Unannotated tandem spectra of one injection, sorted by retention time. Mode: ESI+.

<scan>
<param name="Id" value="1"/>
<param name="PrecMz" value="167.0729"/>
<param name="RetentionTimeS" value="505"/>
<mz>55.962 71.950 71.955 77.043 84.961 139.060 140.057</mz>
<intensity>132 90 164 31 999 311 333</intensity>
</scan>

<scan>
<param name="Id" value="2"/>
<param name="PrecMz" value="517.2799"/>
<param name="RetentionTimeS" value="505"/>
<mz>143.070 143.080 143.090 144.080 147.038 154.068 155.073 158.097 170.096 187.124 206.105 331.163 331.191</mz>
<intensity>17 26 26 53 18 36 64 476 999 825 10 245 27</intensity>
</scan>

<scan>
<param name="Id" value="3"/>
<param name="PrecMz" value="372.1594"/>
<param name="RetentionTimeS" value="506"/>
<mz>73.049 74.050 154.066 158.097 159.100 170.095 171.098 187.129 188.078 249.986 250.959 251.953 251.969 267.000 267.998 269.117 270.103 270.119 271.119 272.143 282.055 284.121 285.147 286.135 286.144 312.150 329.185 356.080</mz>
<intensity>251 151 70 185 129 309 104 78 78 197 198 72 314 416 999 223 75 168 234 75 305 134 153 77 240 140 82 204</intensity>
</scan>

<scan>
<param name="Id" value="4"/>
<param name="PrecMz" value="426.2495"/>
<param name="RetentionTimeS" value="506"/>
<mz>130.058 142.067 143.075 143.091 144.083 155.070 158.095 168.084 170.095 171.104 187.124 236.025 239.113 240.099</mz>
<intensity>33 34 216 51 68 53 850 49 999 62 809 29 15 59</intensity>
</scan>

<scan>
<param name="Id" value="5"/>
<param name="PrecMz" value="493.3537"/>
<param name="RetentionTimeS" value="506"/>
<mz>70.069 143.079 144.075 158.099 168.082 170.095 187.123 289.148 307.165 307.179</mz>
<intensity>13 72 108 359 146 999 677 77 106 79</intensity>
</scan>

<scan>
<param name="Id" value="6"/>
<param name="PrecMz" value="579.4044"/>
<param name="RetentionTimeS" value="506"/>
<mz>144.078 158.092 159.100 170.093 171.101 187.119 187.135 188.128 189.124</mz>
<intensity>55 458 57 594 447 529 187 999 125</intensity>
</scan>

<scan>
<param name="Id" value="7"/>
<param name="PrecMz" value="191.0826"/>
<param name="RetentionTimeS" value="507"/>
<mz>51.026 55.933 55.938 56.967 57.074 65.044 68.963 71.087 72.940 77.040 80.945 90.902 91.057 93.070 102.045 103.054 118.064 120.080 128.052 148.063</mz>
<intensity>63 50 33 171 50 125 55 75 151 619 60 33 294 43 90 841 96 999 50 108</intensity>
</scan>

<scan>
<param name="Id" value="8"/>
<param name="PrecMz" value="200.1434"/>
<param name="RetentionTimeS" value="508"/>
<mz>55.057 55.941 67.052 70.066 71.927 72.085 72.937 73.085 84.044 84.082 84.960 98.055 98.065 100.074 117.935 122.956 124.899 126.098 126.126 127.135 128.951 140.953 142.088 156.083 167.075</mz>
<intensity>113 152 42 340 129 205 119 130 23 93 23 50 101 25 83 169 28 57 86 57 115 30 999 63 312</intensity>
</scan>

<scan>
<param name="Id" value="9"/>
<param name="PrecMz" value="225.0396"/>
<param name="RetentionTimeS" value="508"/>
<mz>75.024 135.004 166.987 191.021 192.999 207.033 209.031</mz>
<intensity>46 309 413 184 957 153 999</intensity>
</scan>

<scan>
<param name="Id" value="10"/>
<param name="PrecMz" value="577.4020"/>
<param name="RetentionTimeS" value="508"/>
<mz>143.071 144.077 144.086 155.077 158.095 168.080 170.095 187.122</mz>
<intensity>13 92 13 27 427 75 819 999</intensity>
</scan>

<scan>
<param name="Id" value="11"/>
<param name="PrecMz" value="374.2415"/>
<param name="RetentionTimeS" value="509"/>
<mz>73.045 130.062 143.078 144.083 145.084 154.068 155.074 158.094 159.100 170.094 171.099 187.121 188.125 188.135 241.097 253.956 268.002 269.997 358.065</mz>
<intensity>19 17 204 151 54 83 148 722 362 999 377 445 152 122 92 47 194 195 84</intensity>
</scan>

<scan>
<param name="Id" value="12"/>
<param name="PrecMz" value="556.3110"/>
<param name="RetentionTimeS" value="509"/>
<mz>158.097 168.082 170.091 170.100 187.130 188.119 352.190 556.307</mz>
<intensity>344 46 69 138 72 73 33 999</intensity>
</scan>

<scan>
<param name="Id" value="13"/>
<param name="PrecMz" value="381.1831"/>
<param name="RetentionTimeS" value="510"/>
<mz>117.068 130.066 137.049 141.064 143.065 143.074 143.088 144.077 144.088 149.065 153.067 154.064 155.073 157.100 158.095 159.099 168.084 170.095 171.105 187.122 195.069</mz>
<intensity>13 21 21 15 15 102 33 88 22 22 15 129 30 23 581 31 71 999 16 416 137</intensity>
</scan>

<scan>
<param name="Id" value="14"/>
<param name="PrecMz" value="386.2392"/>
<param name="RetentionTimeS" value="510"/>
<mz>126.087 130.088 142.088 143.069 143.084 144.083 154.067 155.072 156.140 158.095 159.095 168.079 170.094 171.095 187.123 188.124 194.096 200.127</mz>
<intensity>66 16 225 49 41 70 64 77 65 645 43 27 999 36 523 19 48 658</intensity>
</scan>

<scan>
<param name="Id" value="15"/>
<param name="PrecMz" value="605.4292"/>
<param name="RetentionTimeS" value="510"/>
<mz>144.079 158.097 168.084 170.096 187.122</mz>
<intensity>87 487 47 655 999</intensity>
</scan>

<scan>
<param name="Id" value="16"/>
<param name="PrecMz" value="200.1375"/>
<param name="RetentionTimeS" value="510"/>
<mz>55.058 55.939 56.963 57.058 59.050 70.069 71.932 72.074 72.088 72.935 72.939 73.079 84.078 98.060 114.088 122.952 128.945 142.084 143.067 167.071</mz>
<intensity>332 42 197 85 29 47 127 32 127 143 128 128 137 185 359 248 42 999 134 193</intensity>
</scan>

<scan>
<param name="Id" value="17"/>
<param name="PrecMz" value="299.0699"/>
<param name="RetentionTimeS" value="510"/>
<mz>73.043 98.064 108.072 126.091 154.085 154.098 169.052 207.016 209.029 249.981 250.985 250.998 265.017 267.023 269.087 269.103 281.055</mz>
<intensity>49 57 60 962 999 143 150 83 249 91 91 273 281 658 94 283 193</intensity>
</scan>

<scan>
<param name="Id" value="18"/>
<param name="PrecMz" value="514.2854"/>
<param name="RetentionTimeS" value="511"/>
<mz>158.085 158.096 159.099 168.087 170.094 171.092 171.104 181.096 187.122 268.120 268.131 286.116 286.140 381.224 411.077 496.267</mz>
<intensity>206 379 380 284 999 143 787 74 711 90 403 278 648 427 222 244</intensity>
</scan>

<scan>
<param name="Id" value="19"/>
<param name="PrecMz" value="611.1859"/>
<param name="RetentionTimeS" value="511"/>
<mz>147.065 170.100 187.123 221.081 266.997 267.989 268.008 282.048 355.054 355.070 356.064</mz>
<intensity>166 356 420 152 279 168 224 57 193 611 999</intensity>
</scan>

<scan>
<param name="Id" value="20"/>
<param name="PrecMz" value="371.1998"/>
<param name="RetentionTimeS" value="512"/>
<mz>73.049 144.078 147.069 170.094 171.094 178.999 185.110 207.036 222.940 248.985 250.969 265.012 265.027 266.998 269.109 270.116 271.117 281.052 283.115 285.003 285.143 299.146 311.151 328.180 339.032 354.194 355.059 355.080</mz>
<intensity>389 96 94 126 99 63 80 68 92 231 644 130 81 999 274 93 85 213 63 80 218 69 58 107 65 71 84 124</intensity>
</scan>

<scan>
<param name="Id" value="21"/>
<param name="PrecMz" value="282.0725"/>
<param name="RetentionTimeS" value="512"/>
<mz>53.042 56.966 86.098 137.060 156.081 208.119 236.073 236.099 236.118 236.181 252.102 266.022</mz>
<intensity>75 52 303 161 687 347 423 867 999 344 218 168</intensity>
</scan>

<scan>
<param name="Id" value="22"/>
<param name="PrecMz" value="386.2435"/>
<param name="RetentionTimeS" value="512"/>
<mz>70.066 84.957 126.091 129.065 142.086 143.072 143.084 144.075 154.062 155.075 156.140 158.094 170.095 187.123 200.126</mz>
<intensity>21 12 99 129 105 211 30 61 47 31 103 490 999 518 712</intensity>
</scan>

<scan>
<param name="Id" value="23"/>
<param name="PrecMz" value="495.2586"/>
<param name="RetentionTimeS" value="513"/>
<mz>143.080 144.082 154.060 158.096 167.073 170.096 187.123 477.169</mz>
<intensity>150 80 21 584 43 920 999 73</intensity>
</scan>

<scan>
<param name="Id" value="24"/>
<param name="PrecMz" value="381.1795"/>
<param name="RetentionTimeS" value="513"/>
<mz>143.082 144.085 153.067 155.071 158.099 159.101 167.076 168.080 170.097 171.105 187.123 195.066 319.083</mz>
<intensity>176 59 91 145 415 62 16 63 999 64 449 128 66</intensity>
</scan>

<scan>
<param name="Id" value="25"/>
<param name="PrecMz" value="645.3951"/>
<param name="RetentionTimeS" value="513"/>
<mz>143.072 144.075 149.093 155.068 158.093 168.079 170.094 187.123 459.265 459.290 645.400</mz>
<intensity>16 82 17 68 285 53 944 999 88 368 245</intensity>
</scan>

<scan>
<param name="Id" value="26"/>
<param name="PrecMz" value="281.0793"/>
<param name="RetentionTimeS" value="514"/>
<mz>56.966 65.039 73.045 121.994 124.043 149.029 149.907 150.028 151.024 201.890 248.989 253.097 265.014</mz>
<intensity>240 220 311 301 51 55 167 306 279 129 430 217 999</intensity>
</scan>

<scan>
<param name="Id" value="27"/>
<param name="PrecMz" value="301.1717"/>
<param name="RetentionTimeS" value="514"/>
<mz>55.057 70.068 84.042 84.078 121.074 127.006 130.085 144.102 158.096 170.095 171.096 193.001 207.017</mz>
<intensity>41 137 201 376 181 308 374 361 206 999 72 228 315</intensity>
</scan>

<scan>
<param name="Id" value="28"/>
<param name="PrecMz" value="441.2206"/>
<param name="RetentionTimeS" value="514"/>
<mz>86.095 132.079 150.089 158.095 161.075 164.105 168.103 170.098 171.084 187.119 194.114 196.132 212.126 218.132 230.140 234.109 244.097 279.171 292.116 339.155 357.175 387.186 387.207 405.168 405.203 423.201 423.223 441.221</mz>
<intensity>51 34 36 102 37 264 105 212 39 91 72 41 210 33 190 68 293 86 88 82 999 138 80 45 392 91 197 62</intensity>
</scan>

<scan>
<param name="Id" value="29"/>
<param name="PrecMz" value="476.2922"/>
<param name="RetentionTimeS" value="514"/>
<mz>120.080 143.067 143.076 144.078 144.088 154.067 158.098 159.100 170.096 171.101 177.105 187.122 188.126 205.102 254.121 265.119 283.133</mz>
<intensity>679 154 154 155 52 53 999 352 924 894 257 793 765 430 274 140 433</intensity>
</scan>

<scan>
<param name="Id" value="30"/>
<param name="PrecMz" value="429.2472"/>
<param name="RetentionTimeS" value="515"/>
<mz>128.055 143.075 144.080 144.102 154.058 155.068 155.074 156.082 158.095 168.089 170.096 187.123 192.059</mz>
<intensity>69 117 129 16 33 17 25 17 682 62 999 852 28</intensity>
</scan>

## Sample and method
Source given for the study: vinegar
Acquired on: Agilent 5977B,  TripleTOF5600
Run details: material: commercial vinegar
Study: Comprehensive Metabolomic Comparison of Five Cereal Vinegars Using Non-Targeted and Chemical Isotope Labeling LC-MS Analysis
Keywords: GC-MS, LC-MS
